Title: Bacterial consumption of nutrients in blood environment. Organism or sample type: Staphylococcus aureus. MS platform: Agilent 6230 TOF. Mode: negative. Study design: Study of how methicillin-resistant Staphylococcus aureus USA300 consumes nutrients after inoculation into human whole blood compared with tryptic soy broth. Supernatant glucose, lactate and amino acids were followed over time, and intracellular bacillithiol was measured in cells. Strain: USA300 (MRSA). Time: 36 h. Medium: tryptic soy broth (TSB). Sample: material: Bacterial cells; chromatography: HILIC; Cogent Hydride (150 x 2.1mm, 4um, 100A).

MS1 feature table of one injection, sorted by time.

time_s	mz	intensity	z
198	355.070	3.2e4	-
198	225.060	1.4e4	-
198	453.048	8.9e3	-
198	507.183	7.5e3	-
198	440.114	7.2e3	-
198	333.097	6.9e3	-
199	242.051	2.1e4	-
199	229.042	1.7e4	-
199	373.059	1.0e4	-
200	320.085	4.1e4	-
200	217.030	3.9e4	-
200	584.164	2.7e4	-
200	1060.568	1.4e4	-
200	394.066	1.2e4	-
200	383.116	1.1e4	-
200	182.029	1.1e4	-
200	559.134	1.1e4	-
200	412.098	9.6e3	-
200	274.885	8.9e3	-
200	589.237	7.3e3	-
200	542.159	6.2e3	-
201	455.100	1.9e4	-
201	448.159	1.4e4	-
201	315.124	1.1e4	-
201	331.142	1.1e4	-
201	422.154	9.5e3	-
201	223.044	8.8e3	-
201	220.052	8.1e3	-
201	378.163	7.3e3	-
202	327.124	2.1e4	-
202	420.158	2.0e4	-
202	391.126	1.8e4	-
202	638.312	8.5e3	-
202	440.129	7.1e3	-
202	153.867	6.6e3	-
202	401.126	6.4e3	-
203	266.073	2.7e4	-
203	409.116	2.4e4	-
203	390.127	2.3e4	-
203	505.182	1.7e4	-
203	366.112	1.4e4	-
203	456.166	1.2e4	-
203	317.100	1.0e4	-
203	599.232	1.0e4	-
203	1061.569	9.2e3	-
203	354.124	8.7e3	-
203	299.088	7.5e3	-
203	403.141	7.4e3	-
203	495.180	7.2e3	-
203	248.044	7.1e3	-
203	481.150	6.6e3	-
203	500.177	6.5e3	-
203	598.262	6.4e3	-
203	314.067	6.0e3	-
204	458.162	1.6e4	-
204	467.134	1.1e4	-
204	761.417	1.1e4	1
204	360.118	1.0e4	-
204	832.457	9.8e3	-
204	529.219	9.7e3	-
204	323.092	7.8e3	-
204	514.803	7.8e3	-
204	257.088	7.0e3	-
204	322.108	7.0e3	-
204	655.291	6.8e3	-
205	289.071	2.7e4	-
205	326.075	2.4e4	-
205	364.155	1.8e4	-
205	164.956	1.6e4	-
205	512.196	1.5e4	-
205	396.121	7.1e3	-
205	579.216	6.5e3	-
205	312.185	6.2e3	-
206	265.081	1.7e4	-
206	603.236	1.4e4	-
206	543.230	1.4e4	-
206	431.177	9.6e3	-
206	410.123	9.5e3	-
206	246.048	6.8e3	-
206	474.186	6.5e3	-
206	721.172	6.3e3	-
206	384.132	6.3e3	-
206	386.132	6.2e3	-
206	615.270	6.2e3	-
207	404.166	4.5e4	1
207	291.090	2.6e4	-
207	617.243	1.7e4	-
207	247.059	1.2e4	-
207	267.071	9.9e3	-
207	223.048	8.1e3	-
207	300.039	7.9e3	-
207	618.257	7.4e3	-
207	359.195	7.3e3	-
208	290.087	1.5e4	-
208	196.037	9.8e3	-
208	181.023	9.3e3	-
208	509.225	7.6e3	-
208	506.184	6.4e3	-
208	452.803	6.0e3	-
209	341.108	3.3e4	-
209	573.251	3.2e4	-
209	195.049	3.2e4	-
209	154.927	2.2e4	-
209	614.276	1.7e4	-
209	339.101	1.5e4	-
209	730.256	1.5e4	-
209	652.308	1.2e4	-
209	651.294	1.1e4	-
209	243.058	8.8e3	-
209	180.058	7.3e3	-
209	502.204	6.3e3	-
209	590.253	6.1e3	-
210	273.056	2.1e4	-
210	321.085	1.9e4	-
210	417.076	1.4e4	-
210	458.170	1.4e4	-
210	374.152	1.2e4	-
210	316.108	9.8e3	-
210	394.845	9.4e3	-
210	410.131	9.3e3	-
210	346.103	9.2e3	-
210	584.263	7.7e3	-
210	333.111	7.6e3	-
210	500.191	7.3e3	-
210	662.343	7.3e3	-
210	204.973	7.2e3	-
210	124.988	6.0e3	-
211	370.021	1.5e4	-
211	505.192	1.1e4	-
211	235.046	1.0e4	-
211	551.977	8.7e3	-
211	544.236	7.3e3	-
211	324.089	7.1e3	-
212	357.118	2.5e4	-
212	319.082	2.2e4	-
212	260.087	2.1e4	-
212	455.247	2.0e4	-
212	414.166	1.9e4	-
212	413.163	1.9e4	-
212	253.056	1.8e4	-
212	350.158	1.6e4	-
212	472.173	1.5e4	-
212	432.019	1.5e4	-
212	315.131	1.4e4	-
212	376.114	1.4e4	-
212	574.258	1.2e4	-
212	352.106	1.1e4	-
212	308.024	1.0e4	-
212	480.160	8.8e3	-
212	310.016	6.6e3	-
212	641.303	6.2e3	-
213	214.081	3.1e4	-
213	328.075	3.0e4	-
213	434.150	1.6e4	-
213	278.079	1.4e4	-
213	347.126	1.0e4	-
213	430.231	1.0e4	-
213	375.182	9.2e3	-
213	504.193	8.6e3	-
213	312.187	6.8e3	-
214	361.151	1.3e4	-
214	260.124	1.2e4	-
214	430.156	9.1e3	-
214	489.977	8.3e3	-
214	338.111	6.0e3	-
215	135.893	4.8e4	-
215	275.064	2.2e4	-
215	328.183	2.0e4	-
215	452.182	1.5e4	-
215	503.204	1.4e4	-
215	445.185	1.1e4	-
215	390.135	1.0e4	-
215	433.160	1.0e4	-
215	987.338	9.6e3	-
215	156.925	7.8e3	-
215	160.022	7.5e3	-
215	240.989	7.3e3	-
215	753.372	7.1e3	-
215	441.225	6.6e3	-
216	519.199	2.2e4	1
216	413.169	2.0e4	-
216	374.162	1.3e4	-
216	474.198	9.9e3	-
216	711.260	9.6e3	-
216	484.208	9.0e3	-
216	559.230	6.4e3	-
216	570.238	6.2e3	-
217	395.114	3.0e4	-
217	370.138	1.6e4	-
217	483.211	1.5e4	-
217	696.314	9.9e3	-
217	333.119	7.6e3	-
217	389.205	7.5e3	-
218	335.077	3.7e4	-
218	815.339	3.6e4	1
218	348.166	3.3e4	-
218	465.190	1.6e4	-
218	331.147	1.3e4	-
218	182.028	1.2e4	-
218	299.093	1.2e4	-
